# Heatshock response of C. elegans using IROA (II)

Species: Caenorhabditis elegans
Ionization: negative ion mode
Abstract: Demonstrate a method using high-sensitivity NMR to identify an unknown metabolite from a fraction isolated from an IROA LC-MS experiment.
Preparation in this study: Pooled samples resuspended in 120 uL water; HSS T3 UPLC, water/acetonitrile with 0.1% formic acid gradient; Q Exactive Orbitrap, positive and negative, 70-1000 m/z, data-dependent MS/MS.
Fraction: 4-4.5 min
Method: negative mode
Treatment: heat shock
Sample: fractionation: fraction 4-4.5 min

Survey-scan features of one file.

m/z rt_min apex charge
91.0039 0.24 9.6e6 -
91.0039 0.31 1.1e7 -
91.0040 0.55 9.8e6 -
91.0039 0.67 1.0e7 -
215.8676 0.70 1.6e6 -
217.8647 0.70 8.8e5 -
158.9780 0.72 2.1e7 1
288.9354 0.72 6.3e6 1
304.9133 0.72 3.3e6 1
115.9205 0.72 3.1e6 -
226.9652 0.72 3.0e6 1
130.9832 0.72 2.5e6 1
159.9788 0.72 2.5e6 1
173.9256 0.72 1.9e6 1
225.8965 0.72 1.9e6 -
146.9607 0.72 1.6e6 -
197.9017 0.72 1.5e6 -
356.9226 0.72 1.2e6 -
114.9890 0.72 9.1e5 -
372.9004 0.72 8.4e5 1
144.9230 0.72 8.1e5 -
152.9780 0.74 4.4e6 -
178.9772 0.74 1.5e6 -
154.9737 0.76 7.9e6 -
294.9522 0.76 7.3e5 1
394.8900 0.78 9.7e5 -
378.9169 0.78 7.2e5 -
112.9856 0.80 7.8e7 1
248.9596 0.80 1.6e7 1
180.9726 0.80 1.3e7 1
128.9592 0.80 1.1e7 -
264.9334 0.80 9.5e6 -
316.9467 0.80 8.2e6 -
332.9207 0.80 8.0e6 -
400.9079 0.80 4.6e6 -
384.9341 0.80 2.9e6 -
452.9213 0.80 1.5e6 -
130.9573 0.80 9.6e5 -
164.9564 0.84 5.4e6 -
154.0617 0.84 5.0e6 -
173.1038 0.84 4.7e6 -
104.0356 0.84 3.4e6 -
160.0818 0.84 3.0e6 -
179.1239 0.84 2.6e6 -
172.9573 0.84 2.6e6 -
102.9571 0.84 1.7e6 -
164.9470 0.84 1.2e6 -
222.0487 0.84 1.2e6 -
218.9626 0.84 1.2e6 -
159.0784 0.84 9.4e5 -
124.0070 0.86 9.6e6 1
208.9339 0.86 9.4e6 -
210.9308 0.86 4.0e6 -
216.9275 0.86 1.8e6 -
140.0114 0.86 1.5e6 -
142.0180 0.86 9.6e5 -
141.0148 0.86 7.2e5 -
195.8104 0.88 2.6e7 -
96.9700 0.88 2.6e7 -
96.9606 0.88 1.5e7 -
132.0299 0.88 1.1e7 -
132.8675 0.88 7.0e6 -
134.8649 0.88 6.6e6 -
132.9459 0.88 5.3e6 -
194.9459 0.88 4.6e6 -
154.9278 0.88 4.5e6 -
214.0479 0.88 4.3e6 1
80.9749 0.88 3.1e6 -
219.0645 0.88 2.8e6 -
133.0332 0.88 2.3e6 -
136.8627 0.88 2.0e6 -
92.9283 0.88 1.9e6 -
134.9430 0.88 1.7e6 -
136.0432 0.88 1.6e6 -
176.9354 0.88 1.5e6 -
216.9182 0.88 1.5e6 -
156.9248 0.88 1.5e6 -
194.9365 0.88 1.4e6 -
218.0612 0.88 1.4e6 -
154.9183 0.88 1.3e6 -
82.9720 0.88 1.3e6 -
94.9254 0.88 1.3e6 -
191.0192 0.88 1.0e6 -
145.0614 0.88 9.4e5 -
135.0399 0.88 8.8e5 -
98.9563 0.88 8.6e5 -
218.0337 0.88 7.2e5 -
259.0215 0.89 3.6e7 -
197.8073 0.89 3.1e7 -
265.0415 0.89 2.3e7 -
264.0382 0.89 1.6e7 -
199.8043 0.89 1.5e7 -
260.0248 0.89 1.1e7 1
263.0348 0.89 6.6e6 -
262.0315 0.89 4.7e6 -
201.8014 0.89 3.3e6 -
356.9984 0.89 2.7e6 1
356.9886 0.89 2.3e6 1
171.0059 0.89 1.8e6 1
363.0186 0.89 1.7e6 -
153.8681 0.89 1.7e6 -
363.0087 0.89 1.6e6 -
193.8150 0.89 1.4e6 -
525.0702 0.89 1.3e6 1
174.0159 0.89 1.2e6 -
155.8651 0.89 1.1e6 -
292.0712 0.89 1.1e6 -
362.0152 0.89 1.1e6 -
316.9799 0.89 1.1e6 1
207.8360 0.89 1.1e6 -
223.0497 0.89 1.1e6 -
362.0053 0.89 1.1e6 -
205.8389 0.89 9.6e5 -
524.0669 0.89 8.0e5 -
519.0503 0.89 7.6e5 -
215.0321 0.91 5.8e6 -
221.0521 0.91 3.2e6 -
110.9853 0.91 2.9e6 -
220.0488 0.91 2.5e6 -
118.0508 0.91 2.0e6 -
217.0291 0.91 1.7e6 -
216.0353 0.91 1.5e6 -
219.0452 0.91 1.4e6 -
217.0476 0.91 9.9e5 -
218.0420 0.91 6.8e5 -
146.0454 0.93 1.5e7 -
151.0621 0.93 7.2e6 -
196.9755 0.93 6.5e6 -
147.0488 0.93 4.2e6 -
150.0588 0.93 4.2e6 -
179.0556 0.93 2.3e6 -
149.0554 0.93 2.1e6 -
242.0510 0.93 1.5e6 -
225.0608 0.93 1.3e6 -
302.1002 0.93 1.3e6 -
187.8604 0.93 1.3e6 -
181.0712 0.93 1.2e6 -
185.0756 0.93 1.2e6 -
195.0504 0.93 1.2e6 1
148.0522 0.93 1.2e6 -
165.0399 0.93 1.0e6 -
189.8575 0.93 9.3e5 -
184.0723 0.93 8.6e5 -
138.9702 0.93 8.5e5 -
248.0710 0.93 8.0e5 -
231.0809 0.93 7.6e5 -
119.9466 0.93 7.6e5 -
181.9467 0.93 7.3e5 -
310.1268 0.93 6.8e5 -
146.9655 0.95 5.5e6 -
129.9754 0.95 9.4e5 -
191.9457 0.95 8.2e5 -
91.0039 0.97 1.0e7 -
157.0361 0.99 1.1e7 1
162.0558 0.99 3.3e6 -
158.0423 0.99 3.1e6 -
160.0462 0.99 2.6e6 -
243.0265 0.99 2.0e6 1
135.0295 0.99 2.0e6 1
128.9746 0.99 1.5e6 -
248.0433 0.99 1.4e6 -
247.0400 0.99 8.5e5 -
229.0365 0.99 7.7e5 -
225.0234 0.99 7.4e5 -
102.9760 0.99 6.9e5 -
82.9542 1.01 1.1e6 -
185.0214 1.01 9.0e5 1
188.0315 1.01 8.5e5 -
387.1133 1.03 1.2e7 -
398.1497 1.03 7.2e6 -
388.1166 1.03 6.6e6 1
397.1464 1.03 6.3e6 -
399.1531 1.03 5.1e6 1
396.1431 1.03 4.6e6 -
395.1398 1.03 2.8e6 -
110.9757 1.03 2.3e6 -
394.1365 1.03 1.5e6 -
455.1002 1.03 1.4e6 -
149.0086 1.03 1.4e6 -
377.0844 1.03 9.3e5 -
393.1333 1.03 9.0e5 -
466.1369 1.03 8.4e5 -
465.1333 1.03 8.3e5 -
456.1036 1.03 8.1e5 1
464.1295 1.03 7.6e5 -
343.9936 1.05 1.1e6 1
105.0194 1.07 1.1e6 1
98.9495 1.07 8.2e5 -
166.0810 1.08 3.8e6 -
160.0610 1.08 3.8e6 -
165.0777 1.08 1.3e6 -
161.0644 1.08 1.1e6 -
75.0086 1.08 9.3e5 -
189.0875 1.10 3.3e6 -
196.1108 1.10 1.9e6 -
190.0908 1.10 1.1e6 -
195.1075 1.10 1.0e6 -
116.9283 1.13 4.0e6 -
181.0712 1.13 1.1e6 -
134.8648 1.16 1.4e6 -
